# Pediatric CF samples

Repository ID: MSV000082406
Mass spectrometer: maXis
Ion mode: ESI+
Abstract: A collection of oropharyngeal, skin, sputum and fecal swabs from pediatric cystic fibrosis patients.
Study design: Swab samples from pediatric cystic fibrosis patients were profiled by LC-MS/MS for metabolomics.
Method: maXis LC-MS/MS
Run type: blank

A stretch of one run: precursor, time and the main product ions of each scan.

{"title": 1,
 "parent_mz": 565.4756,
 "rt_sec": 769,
 "ms2": [[565.4772,100],[226.9509,28],[90.9788,10],[563.4615,10],[158.9618,9],[563.3778,8],[282.2792,8],[521.4836,5],[147.0100,5],[345.9042,4],[337.1064,4],[333.0964,4],[192.0484,4],[550.0808,4],[257.2305,4],[266.2846,4],[284.2796,4],[294.8834,4],[252.2730,3],[429.0407,3],[311.3068,3],[427.2222,3]]}

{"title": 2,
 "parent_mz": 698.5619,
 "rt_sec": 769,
 "ms2": [[698.5548,100],[695.5681,76],[696.5790,42],[307.2593,33],[207.1316,29],[389.2298,24],[385.2319,20],[283.2655,19],[411.2834,18],[311.2874,15],[398.2704,14],[362.9286,13],[631.4650,13],[267.1553,12],[226.9610,12],[236.1418,11],[165.1616,11],[105.0359,10],[192.9221,10],[309.2781,10],[298.9636,9],[413.2975,9]]}

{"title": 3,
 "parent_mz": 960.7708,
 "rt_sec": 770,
 "ms2": [[309.2773,100],[960.7818,18],[226.9523,15],[838.6310,10],[298.1450,7],[528.3753,7],[311.2802,6],[888.4000,6],[547.4681,5],[223.0888,5],[721.5641,5],[95.0833,5],[263.2332,5],[312.2926,5],[655.4791,5],[958.7325,5],[216.9630,5],[277.1727,5],[639.4435,5],[197.1309,5],[310.2766,5],[297.2234,5]]}

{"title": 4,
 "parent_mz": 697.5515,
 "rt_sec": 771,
 "ms2": [[697.5575,100],[695.5756,45],[385.2338,41],[695.5109,23],[386.2384,12],[207.1337,12],[307.2583,11],[387.2475,9],[343.2255,9],[677.7764,8],[411.2875,7],[187.1490,7],[311.2930,7],[694.5573,7],[150.0742,6],[226.9483,6],[299.1363,6],[362.9214,6],[285.2150,6],[329.2473,6],[153.1252,6],[555.4343,6]]}

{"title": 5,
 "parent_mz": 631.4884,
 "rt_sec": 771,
 "ms2": [[283.2630,100],[319.1898,41],[631.4814,21],[226.9516,17],[347.2128,15],[284.2693,11],[320.1912,8],[629.4541,7],[309.2753,7],[155.1819,7],[346.2367,6],[564.3922,6],[628.4857,6],[555.4448,5],[301.1788,5],[261.1014,5],[303.1880,5],[343.2309,5],[305.1440,5],[508.4617,5],[321.2409,5],[509.3772,5]]}

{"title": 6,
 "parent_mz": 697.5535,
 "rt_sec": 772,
 "ms2": [[697.5539,100],[695.5756,66],[385.2334,57],[307.2603,29],[311.2978,18],[389.2398,11],[207.0944,11],[413.2630,11],[387.2468,10],[694.5992,10],[158.9618,10],[256.2327,10],[695.6840,9],[177.1671,9],[207.1446,9],[308.2662,9],[149.1109,8],[309.2701,8],[551.3422,8],[411.2568,8],[190.0040,8],[233.1135,8]]}

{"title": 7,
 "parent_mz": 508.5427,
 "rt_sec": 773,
 "ms2": [[508.5450,100],[284.2984,13],[189.9798,6],[157.1022,5],[105.0016,5],[285.2972,5],[177.0743,4],[487.4820,4],[215.2750,4],[311.2674,4],[466.5161,4],[506.3703,4],[301.0543,4],[209.8825,4]]}

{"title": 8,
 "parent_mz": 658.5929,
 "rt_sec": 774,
 "ms2": [[317.1696,100],[309.2771,47],[307.2681,19],[655.5320,15],[656.5408,13],[318.1746,12],[375.2469,9],[347.2191,9],[343.2214,8],[310.2881,8],[311.2892,7],[377.3241,7],[371.2608,7],[372.2591,6],[148.1205,6],[308.2665,5],[107.1123,5],[109.1002,5],[97.0994,5],[151.0755,5],[430.8642,5],[157.1128,5]]}

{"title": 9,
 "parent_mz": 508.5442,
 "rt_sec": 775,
 "ms2": [[508.5437,100],[284.2960,15],[467.5366,8],[204.9016,7],[135.0038,6],[326.9998,6],[284.2731,5],[505.2162,5],[136.9289,5],[326.3358,5],[110.0706,5],[417.2046,5],[89.0626,5],[218.9271,5],[252.1031,5],[315.2206,5],[242.2798,4]]}

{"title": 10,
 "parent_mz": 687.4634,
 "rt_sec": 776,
 "ms2": [[685.4338,100],[687.4672,33],[679.4619,19],[563.3769,17],[467.3078,16],[389.2518,14],[447.2914,13],[438.2810,12],[505.3308,11],[445.2749,9],[503.3160,9],[685.5363,9],[117.0875,8],[233.1752,7],[496.3251,7],[215.1621,7],[234.1761,7],[331.2234,7],[273.1864,7],[291.2126,7],[186.1244,7],[302.2112,6]]}

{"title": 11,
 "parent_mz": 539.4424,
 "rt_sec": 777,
 "ms2": [[227.1394,100],[539.4413,30],[228.1472,27],[282.2749,9],[111.0805,5],[111.1189,5],[120.0891,5],[284.2811,4],[177.1172,4],[199.0829,4],[264.2615,4],[282.3184,4],[359.2260,4],[123.1162,4],[253.2696,4],[168.0789,4],[256.2670,3],[340.8837,3],[172.9980,3],[158.9637,3],[471.3718,3],[173.0541,3]]}

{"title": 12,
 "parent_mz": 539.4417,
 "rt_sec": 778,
 "ms2": [[227.1399,100],[539.4407,55],[228.1469,13],[145.1021,6],[125.1364,5],[120.1188,5],[133.1027,4],[311.2916,4],[362.9579,4],[223.8050,4],[465.2603,3],[127.0828,3],[256.2560,3],[282.2861,3],[283.2893,3],[160.1161,3],[299.0560,3],[335.2807,3],[147.1160,3],[264.2589,3],[504.5186,2],[537.3740,2]]}
